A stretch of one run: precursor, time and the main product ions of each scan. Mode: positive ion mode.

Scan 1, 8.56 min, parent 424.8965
{"msms": [[90.977, 100.00], [220.935, 70.65], [288.891, 4.03], [288.922, 49.24], [357.148, 9.17]]}

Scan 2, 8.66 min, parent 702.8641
{"msms": [[90.977, 42.41], [158.964, 55.62], [226.952, 100.00], [294.940, 4.83], [362.926, 23.56], [430.913, 5.13]]}

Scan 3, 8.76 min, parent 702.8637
{"msms": [[90.977, 37.50], [158.964, 54.25], [226.951, 100.00], [362.926, 21.11], [430.914, 4.24]]}

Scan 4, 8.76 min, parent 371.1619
{"msms": [[90.977, 4.24], [147.117, 3.67], [165.055, 25.42], [233.127, 4.43], [243.102, 14.75], [248.131, 4.01], [371.162, 100.00]]}

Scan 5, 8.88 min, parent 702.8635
{"msms": [[90.977, 36.67], [158.964, 54.44], [226.951, 100.00], [294.939, 6.27], [362.926, 20.47], [430.912, 6.26]]}

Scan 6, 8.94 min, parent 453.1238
{"msms": [[329.076, 4.36], [341.149, 18.03], [371.162, 26.95], [385.138, 100.00], [385.177, 7.49], [407.120, 64.06], [425.130, 5.01]]}

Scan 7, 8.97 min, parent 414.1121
{"msms": [[214.976, 12.81], [227.069, 7.01], [291.007, 29.69], [305.023, 22.00], [309.018, 58.69], [317.023, 9.68], [323.034, 19.58], [373.086, 100.00], [391.096, 97.12], [414.111, 12.42]]}

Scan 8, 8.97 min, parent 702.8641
{"msms": [[90.977, 39.70], [158.964, 46.88], [226.951, 100.00], [362.926, 21.58], [430.914, 4.87]]}

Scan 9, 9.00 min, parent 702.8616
{"msms": [[90.977, 38.23], [158.964, 50.93], [226.951, 100.00], [294.939, 4.35], [362.926, 20.31], [430.914, 4.27]]}

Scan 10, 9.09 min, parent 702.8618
{"msms": [[90.976, 36.79], [158.964, 52.59], [226.951, 100.00], [294.939, 5.47], [362.925, 19.84], [430.913, 6.52]]}

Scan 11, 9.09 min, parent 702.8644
{"msms": [[90.977, 41.80], [158.964, 55.71], [226.951, 100.00], [362.926, 19.82], [430.914, 6.35]]}

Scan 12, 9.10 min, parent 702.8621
{"msms": [[90.977, 41.48], [158.964, 54.74], [226.951, 100.00], [294.939, 5.48], [362.926, 20.75], [430.914, 5.24]]}

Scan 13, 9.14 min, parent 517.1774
{"msms": [[409.197, 15.81], [431.180, 26.49], [449.191, 6.79], [471.172, 100.00]]}

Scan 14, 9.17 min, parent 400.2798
{"msms": [[106.063, 5.79], [160.073, 12.43], [214.120, 10.27], [257.174, 12.43], [286.177, 9.03], [298.177, 100.00], [312.193, 7.33], [326.208, 48.83], [382.272, 12.43], [400.279, 15.88]]}

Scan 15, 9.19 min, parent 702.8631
{"msms": [[90.976, 34.18], [158.964, 51.07], [226.951, 100.00], [294.938, 5.80], [362.925, 17.82], [430.913, 4.93]]}

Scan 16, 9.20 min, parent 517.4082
{"msms": [[193.131, 13.21], [236.137, 90.97], [457.376, 9.99], [517.408, 100.00]]}

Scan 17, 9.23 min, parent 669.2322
{"msms": [[105.033, 33.57], [441.131, 24.27], [456.157, 14.16], [501.112, 4.92], [519.126, 10.87], [531.166, 4.69], [533.179, 13.12], [549.175, 36.28], [639.182, 11.65], [669.232, 100.00]]}

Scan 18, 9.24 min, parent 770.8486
{"msms": [[90.977, 32.50], [158.964, 45.58], [226.951, 100.00], [362.926, 18.25], [430.913, 10.53]]}

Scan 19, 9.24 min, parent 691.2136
{"msms": [[91.865, 5.55], [607.159, 40.06], [629.139, 7.13], [631.158, 10.69], [637.099, 5.54], [637.206, 100.00], [659.185, 6.63], [661.203, 17.19], [691.209, 5.72]]}

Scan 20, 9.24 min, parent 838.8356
{"msms": [[90.977, 24.16], [158.964, 48.75], [226.928, 4.81], [226.951, 100.00], [294.939, 5.20], [362.925, 25.44], [430.915, 20.83]]}

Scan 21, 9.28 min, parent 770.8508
{"msms": [[90.977, 37.18], [158.964, 52.34], [226.951, 100.00], [294.938, 5.79], [362.925, 20.89], [430.912, 12.47]]}

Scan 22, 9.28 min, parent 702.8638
{"msms": [[90.977, 36.99], [158.964, 53.42], [226.951, 100.00], [294.938, 4.83], [362.926, 21.94], [430.913, 6.20]]}

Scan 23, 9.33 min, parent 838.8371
{"msms": [[90.976, 26.15], [158.964, 38.18], [226.951, 100.00], [294.938, 4.91], [362.926, 19.09], [430.913, 22.81]]}

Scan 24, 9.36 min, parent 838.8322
{"msms": [[90.977, 28.47], [158.964, 43.99], [226.951, 100.00], [294.938, 7.34], [362.925, 21.51], [430.912, 20.98]]}

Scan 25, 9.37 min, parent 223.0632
{"msms": [[91.057, 3.74], [140.962, 3.90], [149.023, 7.21], [158.972, 8.09], [207.032, 4.77], [209.011, 7.57], [223.062, 100.00]]}

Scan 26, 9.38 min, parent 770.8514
{"msms": [[90.976, 28.91], [158.964, 48.14], [226.951, 100.00], [362.926, 19.54], [430.913, 13.32]]}

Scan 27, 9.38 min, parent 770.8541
{"msms": [[90.976, 35.89], [158.964, 44.48], [226.951, 100.00], [294.939, 5.54], [362.926, 24.05], [430.913, 12.74]]}

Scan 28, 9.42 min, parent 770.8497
{"msms": [[90.977, 31.18], [158.964, 43.21], [226.951, 100.00], [294.940, 4.37], [362.925, 20.81], [430.911, 10.17]]}

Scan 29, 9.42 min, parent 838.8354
{"msms": [[90.976, 24.80], [158.964, 44.04], [226.951, 100.00], [362.925, 28.76], [430.913, 19.63]]}

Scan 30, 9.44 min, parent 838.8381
{"msms": [[90.977, 25.90], [158.964, 43.97], [226.951, 100.00], [362.926, 22.62], [430.913, 16.33]]}

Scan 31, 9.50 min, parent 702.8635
{"msms": [[90.977, 33.84], [158.964, 46.31], [226.951, 100.00], [294.939, 4.54], [362.926, 17.60], [430.914, 6.41]]}

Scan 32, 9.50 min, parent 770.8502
{"msms": [[90.977, 35.82], [158.964, 46.17], [226.951, 100.00], [294.938, 5.31], [362.925, 24.27], [430.912, 12.81]]}

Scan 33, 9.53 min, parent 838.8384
{"msms": [[90.976, 24.15], [158.964, 44.87], [226.951, 100.00], [362.926, 23.39], [430.914, 21.03], [498.901, 4.90]]}

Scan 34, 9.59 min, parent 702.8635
{"msms": [[90.977, 36.79], [158.964, 53.47], [226.951, 100.00], [294.939, 4.48], [362.926, 21.35], [430.914, 5.33]]}

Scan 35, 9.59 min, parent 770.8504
{"msms": [[90.977, 31.54], [158.964, 40.99], [226.951, 100.00], [362.926, 20.47], [430.913, 9.23]]}

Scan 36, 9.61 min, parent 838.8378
{"msms": [[90.977, 30.42], [158.964, 39.21], [226.952, 100.00], [294.939, 4.23], [362.926, 21.29], [430.914, 17.20]]}

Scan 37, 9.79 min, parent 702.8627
{"msms": [[90.976, 35.45], [158.964, 45.75], [226.951, 100.00], [294.939, 5.07], [362.926, 20.50], [430.913, 5.24]]}

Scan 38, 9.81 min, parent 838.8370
{"msms": [[90.977, 26.98], [158.964, 42.99], [226.951, 100.00], [294.938, 4.73], [362.926, 22.60], [430.913, 20.48]]}

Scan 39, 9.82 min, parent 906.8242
{"msms": [[90.977, 28.78], [158.964, 39.06], [226.951, 100.00], [362.926, 30.64], [430.913, 25.63], [498.901, 4.70]]}

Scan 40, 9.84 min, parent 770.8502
{"msms": [[90.977, 36.47], [158.964, 51.32], [226.951, 100.00], [362.926, 22.45], [430.913, 9.07]]}

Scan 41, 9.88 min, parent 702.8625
{"msms": [[90.976, 39.48], [158.964, 51.32], [226.951, 100.00], [294.939, 5.21], [362.926, 21.04], [430.914, 4.61]]}

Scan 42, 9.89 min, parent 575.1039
{"msms": [[105.899, 2.70], [112.132, 3.03], [165.792, 2.86], [371.162, 43.48], [439.150, 11.98], [575.104, 100.00]]}

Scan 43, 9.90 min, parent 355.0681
{"msms": [[82.945, 5.05], [90.977, 4.54], [91.057, 100.00], [114.073, 5.07], [268.977, 17.79], [285.009, 88.77], [303.020, 11.35], [355.070, 76.66]]}

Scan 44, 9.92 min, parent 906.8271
{"msms": [[90.977, 26.37], [158.964, 44.63], [226.951, 100.00], [362.926, 23.96], [430.911, 15.81]]}

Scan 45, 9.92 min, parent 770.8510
{"msms": [[90.977, 32.54], [158.964, 47.17], [226.951, 100.00], [294.939, 4.01], [362.926, 19.70], [430.914, 12.54]]}

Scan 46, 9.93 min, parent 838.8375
{"msms": [[90.977, 29.69], [158.964, 39.97], [226.951, 100.00], [294.939, 4.96], [362.926, 25.02], [430.914, 17.86]]}

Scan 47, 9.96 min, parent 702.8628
{"msms": [[90.977, 37.94], [158.964, 52.34], [226.951, 100.00], [294.938, 5.40], [362.926, 20.42], [430.914, 4.93]]}

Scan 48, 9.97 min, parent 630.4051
{"msms": [[359.255, 14.11], [377.266, 100.00], [559.337, 4.58], [577.349, 17.37], [595.360, 19.36], [630.405, 91.99]]}

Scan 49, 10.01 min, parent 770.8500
{"msms": [[90.977, 29.61], [158.964, 40.45], [226.951, 100.00], [362.926, 20.69], [430.913, 9.12]]}

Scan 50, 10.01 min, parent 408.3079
{"msms": [[81.019, 100.00], [94.026, 37.21], [150.089, 15.87], [164.104, 17.70], [178.120, 18.13], [206.151, 15.04], [221.174, 33.91], [236.161, 13.00], [250.177, 95.17], [266.174, 31.74]]}

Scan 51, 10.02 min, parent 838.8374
{"msms": [[90.977, 29.10], [158.964, 46.70], [226.951, 100.00], [294.938, 4.98], [362.925, 26.10], [430.913, 18.97]]}

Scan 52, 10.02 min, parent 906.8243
{"msms": [[90.976, 28.12], [158.964, 35.60], [226.951, 100.00], [362.925, 23.94], [430.913, 21.28]]}

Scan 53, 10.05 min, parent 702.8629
{"msms": [[90.977, 37.50], [158.964, 47.85], [226.951, 100.00], [294.939, 5.40], [362.926, 18.48], [430.913, 6.51]]}

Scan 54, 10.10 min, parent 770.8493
{"msms": [[90.977, 32.15], [158.964, 44.53], [226.951, 100.00], [362.925, 19.93], [430.913, 11.69]]}

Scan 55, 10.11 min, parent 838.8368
{"msms": [[90.976, 27.71], [158.964, 47.44], [226.951, 100.00], [294.939, 4.41], [362.926, 24.13], [430.913, 18.48]]}

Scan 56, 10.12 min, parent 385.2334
{"msms": [[79.077, 4.36], [83.086, 4.91], [134.829, 5.15], [317.205, 7.27], [339.344, 12.16], [344.135, 8.22], [385.234, 100.00]]}

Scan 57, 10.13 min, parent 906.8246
{"msms": [[90.976, 28.00], [158.964, 46.41], [226.951, 100.00], [294.938, 5.10], [362.926, 26.90], [430.912, 18.84], [498.900, 4.20]]}

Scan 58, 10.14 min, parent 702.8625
{"msms": [[90.977, 37.33], [158.964, 51.76], [226.951, 100.00], [294.938, 4.93], [362.926, 21.37], [430.913, 5.91]]}

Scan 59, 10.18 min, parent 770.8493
{"msms": [[90.977, 30.86], [158.964, 46.22], [226.951, 100.00], [362.926, 23.23], [430.913, 11.65]]}

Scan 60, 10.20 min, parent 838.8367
{"msms": [[90.977, 26.34], [158.964, 41.72], [226.951, 100.00], [294.939, 5.55], [362.926, 19.65], [430.913, 15.91]]}

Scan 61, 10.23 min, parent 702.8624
{"msms": [[90.977, 34.96], [158.964, 48.02], [226.951, 100.00], [294.938, 4.91], [362.926, 18.90], [430.914, 5.91]]}

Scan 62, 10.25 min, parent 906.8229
{"msms": [[90.977, 25.95], [158.964, 41.99], [226.951, 100.00], [362.926, 19.01], [430.914, 17.40]]}

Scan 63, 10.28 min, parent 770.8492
{"msms": [[90.976, 31.40], [158.964, 50.34], [226.951, 100.00], [294.939, 4.46], [362.926, 23.08], [430.914, 10.66]]}

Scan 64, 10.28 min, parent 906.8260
{"msms": [[90.976, 24.91], [158.964, 43.68], [226.951, 100.00], [362.925, 20.47], [430.913, 20.37]]}

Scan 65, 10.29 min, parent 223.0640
{"msms": [[149.023, 77.05], [213.836, 32.76], [223.063, 100.00]]}

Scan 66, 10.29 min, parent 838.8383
{"msms": [[90.977, 27.22], [158.964, 41.06], [226.951, 100.00], [294.938, 4.85], [362.926, 23.69], [430.913, 22.25]]}

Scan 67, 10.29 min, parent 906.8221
{"msms": [[90.977, 27.49], [158.964, 42.48], [226.951, 100.00], [362.926, 23.65], [430.913, 21.09]]}

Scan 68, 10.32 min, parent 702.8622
{"msms": [[90.977, 37.67], [158.964, 49.17], [226.951, 100.00], [294.939, 5.40], [362.926, 21.88], [430.914, 6.71]]}

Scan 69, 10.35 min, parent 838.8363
{"msms": [[90.976, 26.07], [158.964, 44.14], [226.951, 100.00], [294.939, 4.85], [362.926, 22.52], [430.913, 18.73]]}

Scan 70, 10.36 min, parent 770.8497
{"msms": [[90.976, 33.62], [158.964, 49.39], [226.951, 100.00], [294.939, 4.87], [362.926, 21.94], [430.913, 9.05]]}

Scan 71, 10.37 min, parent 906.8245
{"msms": [[90.976, 26.03], [158.964, 41.70], [226.951, 100.00], [362.926, 24.12], [430.913, 20.81]]}

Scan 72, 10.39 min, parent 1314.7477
{"msms": [[90.977, 13.60], [118.072, 4.28], [129.007, 4.23], [151.969, 4.03], [158.964, 32.76], [185.132, 5.22], [226.951, 100.00], [279.269, 4.01], [362.924, 19.20], [430.909, 9.58]]}

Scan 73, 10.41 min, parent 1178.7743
{"msms": [[90.976, 20.39], [158.964, 33.94], [226.951, 100.00], [294.938, 4.61], [362.926, 19.45], [430.914, 17.48], [498.903, 5.46]]}

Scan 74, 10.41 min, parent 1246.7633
{"msms": [[90.977, 23.55], [158.964, 36.16], [226.951, 100.00], [362.927, 19.48], [430.913, 22.14], [498.898, 4.16], [566.884, 4.05]]}

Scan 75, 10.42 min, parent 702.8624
{"msms": [[90.977, 40.21], [158.964, 51.76], [226.951, 100.00], [294.939, 5.52], [362.926, 19.73], [430.913, 5.57]]}

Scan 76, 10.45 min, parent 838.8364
{"msms": [[90.976, 28.20], [158.964, 41.63], [226.951, 100.00], [294.938, 5.06], [362.926, 23.11], [430.913, 19.21]]}

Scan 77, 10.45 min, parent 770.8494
{"msms": [[90.977, 33.59], [158.964, 47.88], [226.951, 100.00], [294.938, 4.25], [362.926, 22.67], [430.913, 11.94]]}

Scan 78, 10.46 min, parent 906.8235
{"msms": [[90.976, 25.59], [158.964, 45.70], [226.951, 100.00], [294.939, 4.92], [362.926, 23.93], [430.913, 23.05]]}

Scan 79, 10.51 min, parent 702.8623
{"msms": [[90.976, 34.42], [91.057, 10.73], [158.964, 49.41], [226.951, 100.00], [285.009, 6.47], [299.061, 7.97], [355.069, 8.55], [356.070, 6.41], [359.028, 6.52], [362.926, 20.00]]}

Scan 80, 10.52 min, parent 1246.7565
{"msms": [[90.976, 23.62], [158.964, 26.86], [226.951, 100.00], [362.926, 23.93], [430.911, 17.42], [498.899, 5.93], [566.887, 5.04]]}

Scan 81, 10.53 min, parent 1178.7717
{"msms": [[90.976, 19.32], [158.964, 35.47], [226.951, 100.00], [294.939, 4.30], [362.926, 19.92], [430.913, 16.69], [498.902, 6.10], [566.887, 4.25]]}

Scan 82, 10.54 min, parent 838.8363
{"msms": [[90.976, 28.81], [158.964, 44.41], [226.951, 100.00], [294.938, 5.73], [362.926, 24.26], [430.913, 17.83]]}

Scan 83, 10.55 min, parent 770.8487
{"msms": [[90.976, 33.20], [158.964, 45.87], [226.951, 100.00], [362.926, 22.85], [430.913, 11.68]]}

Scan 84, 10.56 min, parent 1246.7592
{"msms": [[90.976, 20.06], [158.964, 32.01], [226.951, 100.00], [362.926, 20.51], [430.913, 15.91], [566.889, 5.56]]}

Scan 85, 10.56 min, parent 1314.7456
{"msms": [[90.976, 26.86], [158.964, 35.40], [226.951, 100.00], [294.938, 4.11], [362.926, 21.53], [430.912, 16.94], [498.900, 5.71]]}

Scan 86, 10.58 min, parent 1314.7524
{"msms": [[90.976, 19.97], [91.871, 4.77], [158.964, 35.55], [226.951, 100.00], [294.939, 6.27], [362.925, 23.01], [430.913, 15.93], [498.900, 5.88], [566.887, 6.56]]}

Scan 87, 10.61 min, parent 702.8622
{"msms": [[90.976, 38.60], [158.964, 51.81], [226.951, 100.00], [294.938, 5.23], [362.926, 22.29], [430.913, 5.96]]}

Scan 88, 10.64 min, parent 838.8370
{"msms": [[90.977, 27.59], [158.964, 45.17], [226.951, 100.00], [294.938, 5.06], [362.926, 24.94], [430.913, 21.01]]}

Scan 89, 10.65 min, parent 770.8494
{"msms": [[90.976, 34.08], [158.964, 49.19], [226.951, 100.00], [362.926, 22.17], [430.913, 10.89]]}

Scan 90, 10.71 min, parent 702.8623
{"msms": [[90.976, 35.67], [158.964, 49.66], [226.951, 100.00], [294.938, 5.78], [362.926, 21.08], [430.913, 6.09]]}

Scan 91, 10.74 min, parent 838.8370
{"msms": [[90.976, 28.08], [158.964, 43.51], [226.951, 100.00], [294.938, 4.50], [362.926, 23.22], [430.913, 19.06]]}

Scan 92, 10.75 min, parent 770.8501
{"msms": [[90.977, 34.11], [158.964, 48.49], [226.951, 100.00], [294.938, 4.24], [362.926, 23.50], [430.913, 11.67]]}

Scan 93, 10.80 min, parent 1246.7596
{"msms": [[90.977, 19.92], [158.964, 38.92], [226.951, 100.00], [362.926, 19.56], [430.913, 17.59], [566.887, 4.87]]}

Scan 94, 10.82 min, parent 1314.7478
{"msms": [[90.977, 19.13], [158.964, 29.10], [226.951, 100.00], [294.938, 4.75], [362.928, 18.85], [430.911, 14.20], [498.900, 8.73]]}

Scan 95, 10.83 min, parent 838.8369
{"msms": [[90.977, 28.71], [158.964, 45.65], [226.951, 100.00], [294.939, 5.11], [362.926, 26.03], [430.913, 21.80]]}

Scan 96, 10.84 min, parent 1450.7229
{"msms": [[90.977, 19.18], [158.964, 21.68], [226.951, 100.00], [239.945, 4.82], [362.926, 17.58], [430.913, 13.84], [787.794, 4.99], [922.054, 6.13], [1065.746, 5.40], [1265.924, 5.71]]}

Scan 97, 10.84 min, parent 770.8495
{"msms": [[90.976, 34.64], [158.964, 49.51], [226.951, 100.00], [294.938, 4.02], [362.926, 22.51], [430.913, 11.73]]}

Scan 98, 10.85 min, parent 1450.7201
{"msms": [[90.977, 26.51], [126.024, 4.87], [158.964, 33.72], [226.952, 100.00], [294.941, 7.49], [362.925, 23.01], [430.913, 18.85], [482.851, 5.28], [1337.563, 6.50], [1433.870, 5.70]]}

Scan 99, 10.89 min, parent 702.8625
{"msms": [[90.977, 37.48], [158.964, 50.44], [226.951, 100.00], [294.939, 5.70], [362.926, 20.76], [430.913, 5.66]]}

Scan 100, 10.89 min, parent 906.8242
{"msms": [[90.976, 24.38], [158.964, 40.33], [226.951, 100.00], [362.926, 24.65], [430.913, 21.45]]}

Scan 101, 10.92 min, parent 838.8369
{"msms": [[90.977, 26.93], [158.964, 42.24], [226.951, 100.00], [294.938, 5.09], [362.926, 25.66], [430.913, 20.13]]}

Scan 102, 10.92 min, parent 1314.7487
{"msms": [[90.977, 18.40], [158.964, 35.99], [226.951, 100.00], [294.938, 5.50], [362.926, 20.37], [430.914, 17.09], [498.897, 5.27], [566.887, 4.83]]}

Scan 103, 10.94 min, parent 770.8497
{"msms": [[90.977, 35.01], [158.964, 49.15], [226.951, 100.00], [294.939, 4.46], [362.926, 22.79], [430.913, 12.19]]}

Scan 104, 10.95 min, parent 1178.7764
{"msms": [[90.976, 21.40], [158.964, 31.49], [226.951, 100.00], [362.925, 18.93], [430.914, 16.61], [498.902, 7.50], [566.890, 6.54]]}

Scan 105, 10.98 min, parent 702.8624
{"msms": [[90.976, 34.57], [158.964, 49.46], [226.951, 100.00], [294.938, 5.43], [362.926, 20.86], [430.913, 6.43]]}

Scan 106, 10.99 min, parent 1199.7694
{"msms": [[203.143, 11.14], [219.174, 100.00], [311.710, 4.34], [352.015, 4.67], [484.371, 5.49], [576.630, 5.26], [646.679, 5.73], [736.326, 5.28], [999.689, 5.35], [1199.771, 59.67]]}

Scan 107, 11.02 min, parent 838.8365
{"msms": [[90.977, 28.44], [158.964, 44.09], [226.951, 100.00], [294.939, 4.66], [362.926, 24.04], [430.913, 19.08]]}

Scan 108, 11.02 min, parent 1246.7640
{"msms": [[90.976, 18.04], [158.964, 31.37], [226.951, 100.00], [362.926, 18.26], [430.913, 13.00], [498.903, 4.01], [566.887, 5.77]]}

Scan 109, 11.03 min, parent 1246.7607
{"msms": [[90.976, 18.75], [158.964, 32.01], [226.951, 100.00], [362.926, 23.23], [430.912, 18.88], [566.888, 5.77]]}

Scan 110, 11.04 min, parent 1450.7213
{"msms": [[90.977, 19.79], [158.964, 33.91], [226.952, 100.00], [294.938, 6.82], [362.925, 22.71], [430.913, 13.28], [504.301, 4.81], [566.886, 5.93], [775.075, 6.10], [867.042, 6.81]]}

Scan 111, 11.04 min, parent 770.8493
{"msms": [[90.976, 33.30], [158.964, 48.44], [226.951, 100.00], [362.926, 22.91], [430.913, 11.28]]}

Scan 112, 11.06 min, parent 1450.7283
{"msms": [[90.976, 25.02], [158.963, 22.08], [226.951, 100.00], [226.973, 8.81], [294.940, 5.90], [362.925, 14.64], [405.151, 5.86], [430.914, 15.27], [830.612, 5.27], [1057.099, 5.71]]}

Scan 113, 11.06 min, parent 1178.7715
{"msms": [[90.976, 20.69], [158.964, 34.45], [226.951, 100.00], [362.926, 20.81], [430.913, 15.84], [498.899, 5.29], [566.887, 4.53]]}

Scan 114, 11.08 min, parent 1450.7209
{"msms": [[82.007, 5.09], [90.976, 23.84], [158.964, 33.33], [226.951, 100.00], [362.925, 17.22], [430.914, 13.53], [498.897, 5.11], [546.502, 4.76], [566.890, 7.04], [1116.815, 5.16]]}

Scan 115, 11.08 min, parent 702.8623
{"msms": [[90.977, 36.87], [158.964, 50.88], [226.951, 100.00], [294.939, 4.92], [362.926, 20.81], [430.913, 5.99]]}

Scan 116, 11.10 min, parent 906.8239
{"msms": [[90.977, 26.78], [158.964, 45.68], [226.951, 100.00], [362.926, 22.91], [430.913, 21.22]]}

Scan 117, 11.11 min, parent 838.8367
{"msms": [[90.976, 26.78], [158.964, 42.80], [226.951, 100.00], [294.938, 4.64], [362.926, 24.63], [430.913, 18.69]]}

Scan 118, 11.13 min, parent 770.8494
{"msms": [[90.976, 33.54], [158.964, 46.83], [226.951, 100.00], [294.938, 4.20], [362.926, 22.73], [430.913, 10.99]]}

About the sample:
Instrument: Q Exactive
Study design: A natural product standard mixture of about 300 compounds was analysed by LC-MS/MS with post-column infusion of sodium acetate, ammonium acetate or water as control. The design tests whether adduct ion abundances respond to the infused salt, validating ion identity molecular networking.
Preparation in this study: NIH natural product mixture, reversed-phase LC-MS/MS on Q Exactive in data-dependent mode, positive mode, with post-column infusion of salt solution or water; triplicate injections.
Sample: treatment: post-column sodium acetate; material: NIH natural product standard mixture
Dataset: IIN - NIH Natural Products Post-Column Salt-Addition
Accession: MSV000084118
